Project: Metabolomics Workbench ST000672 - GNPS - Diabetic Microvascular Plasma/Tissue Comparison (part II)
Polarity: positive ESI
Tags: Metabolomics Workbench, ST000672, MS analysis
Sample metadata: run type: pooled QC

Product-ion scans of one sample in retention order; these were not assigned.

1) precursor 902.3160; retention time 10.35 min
265.2531	24
577.5155	21
578.5169	18
596.8654	30
597.8654	407
598.8729	42
600.5002	27
601.5143	299
602.5195	828
603.5290	289
604.5358	309
605.5446	109
612.8849	44
613.8914	254
614.8977	148
884.7784	99
885.3633	57
885.7866	39
902.3210	999

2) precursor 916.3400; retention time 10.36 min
610.8723	80
611.8776	570
612.8844	540
613.8901	272
614.8936	33
913.4062	17
916.3365	999

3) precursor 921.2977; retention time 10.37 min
611.8783	6
612.8848	7
613.8886	27
614.8946	84
615.8978	134
616.9002	119
632.8512	6
633.8587	7
918.3471	5
921.3003	999

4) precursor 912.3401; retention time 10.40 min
606.8459	76
607.8531	861
608.8598	999
609.8655	891
610.8716	676
611.8782	492
612.8843	306
613.8902	135
909.4016	31

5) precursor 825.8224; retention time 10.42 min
537.4818	27
538.4850	75
551.4997	558
552.5053	999
566.5204	48
579.5249	31
580.5350	58
752.7274	166
823.1707	32
823.1981	37

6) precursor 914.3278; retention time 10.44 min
608.8581	39
609.8657	361
610.8719	394
611.8777	307
612.8842	183
613.8896	81
614.8931	12
911.4020	11
914.3242	999

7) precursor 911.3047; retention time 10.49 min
580.5377	8
594.2770	6
605.8389	21
606.8502	135
607.8549	178
608.8596	154
609.8668	128
609.9221	8
610.8682	94
611.8791	74
612.8825	45
613.8798	8
613.9022	11
771.7405	7
797.7666	8
826.5767	6
829.7299	26
832.5388	16
851.4797	7
911.3085	999

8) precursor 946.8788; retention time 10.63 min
59.0647	8
88.1135	71
184.0744	46
609.8622	20
610.8722	63
611.8785	77
612.8838	56
613.8928	6
641.9172	60
642.9290	163
643.9329	152
644.9359	70
645.9321	6
645.9535	18
823.7922	50
825.8115	27
845.7493	18
861.7644	7
888.7362	5
911.8289	7
911.8881	8
928.7844	9
928.8856	9
946.8679	999

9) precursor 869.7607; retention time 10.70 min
579.5330	47
580.5399	167
581.5413	373
582.5433	290
613.5084	8
784.5816	66
796.7555	12
811.6003	22
813.7783	14
869.7646	999

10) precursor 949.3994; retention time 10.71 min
88.1122	15
100.1098	11
184.0689	20
579.5219	16
579.5408	8
580.5364	12
611.8640	19
612.8854	150
613.8990	112
643.9161	9
643.9465	12
644.9418	367
645.9141	26
645.9467	163
782.5597	10
782.6189	10
798.7817	8
825.8142	77
826.7906	28
826.8238	15
826.8565	11
862.6369	19
949.4019	999

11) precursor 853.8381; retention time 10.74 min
551.5021	339
552.5057	605
565.5180	56
566.5210	102
579.5338	527
580.5364	999
780.7580	20

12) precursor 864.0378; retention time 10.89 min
473.3432	29
563.5371	316
564.5388	563
577.5060	88
578.5231	216
589.5549	436
590.5571	999
592.5802	44
604.5175	21
618.5865	42
762.5938	51
846.7341	42
846.7902	110
846.8182	96

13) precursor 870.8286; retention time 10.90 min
579.5308	35
580.5370	112
581.5408	289
582.5433	357
583.5475	229
870.8302	999

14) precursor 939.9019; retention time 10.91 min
88.0789	6
88.1130	52
89.1169	20
579.5249	9
591.5707	23
592.5686	28
594.6024	7
652.5280	27
654.5715	16
655.4555	7
826.7963	10
826.8242	17
826.8607	8
854.7453	6
854.8588	21
854.8753	10
857.5701	6
866.7891	8
871.7650	152
871.8144	10
872.7715	23
873.7656	39
873.8113	13
887.7368	8
895.7805	11
922.8127	24
922.8372	13
939.9027	999

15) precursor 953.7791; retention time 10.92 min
871.7685	999
953.7786	550

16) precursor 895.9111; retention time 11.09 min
579.5338	282
580.5369	504
607.5645	511
608.5681	999

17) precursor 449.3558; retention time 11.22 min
59.0631	999
88.1119	32
102.1280	51

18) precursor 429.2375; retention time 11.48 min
88.1138	59
89.1164	11
102.1286	63
103.1330	27
128.9536	16
165.0893	14
244.8940	9
299.1443	8
308.9356	14
325.0237	9
341.0189	9
342.2125	15
346.2280	9
346.9861	9
367.9546	13
368.9113	17
368.9825	13
369.0167	9
369.1238	17
369.1869	13
371.1668	20
371.1787	8
376.9174	11
383.3287	144
385.0136	8
412.2686	8
412.3141	8
429.2399	999

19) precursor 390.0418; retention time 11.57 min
88.1135	999
102.1271	255
107.9663	155
263.0210	99
269.9766	101
271.9462	95
276.9012	96
294.9103	421
303.9826	120
304.9018	100
304.9581	174
311.8160	101
312.9315	196
329.8653	348
329.8945	202
329.9712	188
330.0040	97
346.0253	235
348.2256	114
348.9971	114
355.2530	216
355.2926	563
371.9304	192
373.0966	148
373.1786	133
373.2527	89
373.3085	133
373.3349	89

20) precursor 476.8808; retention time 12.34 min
86.1004	53
88.1124	311
128.9515	98
269.0400	189
348.0007	269
356.9250	217
356.9603	326
398.8405	230
416.9108	411
416.9771	999
440.8905	242
441.3180	181
458.8860	247
459.2773	555

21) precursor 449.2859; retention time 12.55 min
59.0630	999
102.1279	46
388.9343	21
449.2881	753

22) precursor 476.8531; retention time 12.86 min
86.0978	223
88.1130	496
128.9541	109
263.0207	467
269.0371	79
356.9368	544
372.9460	185
398.9907	863
416.9151	785
416.9650	392
416.9818	441
417.0005	196
417.0420	196
432.9720	999
441.3153	151

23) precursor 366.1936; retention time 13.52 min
88.1130	535
201.0459	125
223.1070	25
279.0930	999

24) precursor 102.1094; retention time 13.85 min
53.0054	30
57.0727	37
58.0678	289
59.8996	20
60.0473	999
60.0837	869
72.0819	51
74.0981	187

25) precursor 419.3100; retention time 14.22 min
57.0732	44
59.0632	25
71.0872	100
85.1024	50
88.1137	146
89.1155	51
102.1295	26
127.1496	77
149.0226	656
167.0326	39
232.9741	17
257.0012	46
275.1635	123
279.1624	16
293.1752	59
298.9276	59
299.1763	23
314.9632	44
334.0336	17
336.2004	23
340.9377	88
358.9049	50
358.9481	119
359.0346	14
375.0059	15
384.3263	28
402.3463	46
419.3150	999

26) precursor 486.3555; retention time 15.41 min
59.0624	39
88.1130	329
102.1293	28
132.1369	10
399.2488	21
413.2711	11
469.2664	8
486.3534	999

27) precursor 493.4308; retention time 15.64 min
60.0832	27
102.1287	999
103.1319	267

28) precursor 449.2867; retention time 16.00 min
59.0630	999
102.1288	36
449.2878	516

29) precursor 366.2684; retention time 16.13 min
88.1131	588
201.0454	113
279.0934	999

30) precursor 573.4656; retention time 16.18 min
59.0632	145
88.1155	12
252.9974	13
356.2940	22
384.3165	17
412.3440	14
413.2572	14
413.2832	11
414.2694	14
415.2639	23
415.2848	29
431.1457	9
440.3827	11
448.0182	9
453.1644	11
513.1590	13
513.1919	44
513.2418	29
513.2997	10
513.8498	10
515.3034	10
529.0231	10
529.1804	8
538.3490	10
538.4777	8
556.2823	8
556.4279	21
573.4657	999

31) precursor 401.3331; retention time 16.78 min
59.0627	107
81.0701	25
88.1134	999
89.1166	313
102.1288	50
105.0275	33
147.1184	28
159.1169	31
175.1112	60
227.0589	27
269.1075	62
271.1530	40
272.1581	115
280.9333	66
280.9745	41
296.9501	63
296.9830	26
314.1721	32
316.1856	70
340.9769	112
340.9966	53
341.0399	28
341.0920	430
341.1579	42
343.1387	28
365.3188	133
383.3287	293
384.2801	225

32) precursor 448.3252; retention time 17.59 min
60.0856	40
88.1133	999
102.1295	464
149.0236	262
150.0261	100
213.1656	50
285.2518	43
327.9679	62
344.0069	199
363.0864	65
365.2182	49
366.1183	66
367.3355	625
370.9249	66
378.9148	84
378.9223	67
385.3193	34
385.3462	337
387.9558	101
387.9825	101
388.0212	51
388.0406	51
413.2801	52
413.2976	235
413.3429	279
413.9563	35
431.3199	143
431.3398	89

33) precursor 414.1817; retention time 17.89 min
88.1133	999
102.1290	226
302.1441	31
379.2391	21
414.1829	201

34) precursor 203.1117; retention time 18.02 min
82.9995	999
84.0012	24
101.0091	787
101.9521	42
101.9723	25
101.9825	25
102.0120	24
102.0894	36
106.9667	23
111.0045	54
119.0205	35
125.0284	63
143.0201	115
143.0551	918
143.0788	44
143.9871	21
144.0227	22
144.0599	37
145.0693	21
151.0766	33
161.0235	25
161.0664	86
161.0954	33
161.9664	28
185.0456	82
185.0847	65
186.1131	47
203.1138	447

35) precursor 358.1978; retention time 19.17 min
88.1130	43
98.9763	36
152.0598	20
214.9523	21
228.0906	20
229.0396	41
247.0513	20
256.9639	659
274.9778	22
297.9924	25
341.0934	999
341.1866	23

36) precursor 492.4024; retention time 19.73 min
88.1127	44
100.1128	20
102.1281	257
251.0458	196
307.1088	331
363.1715	799
419.2340	562
475.2953	999
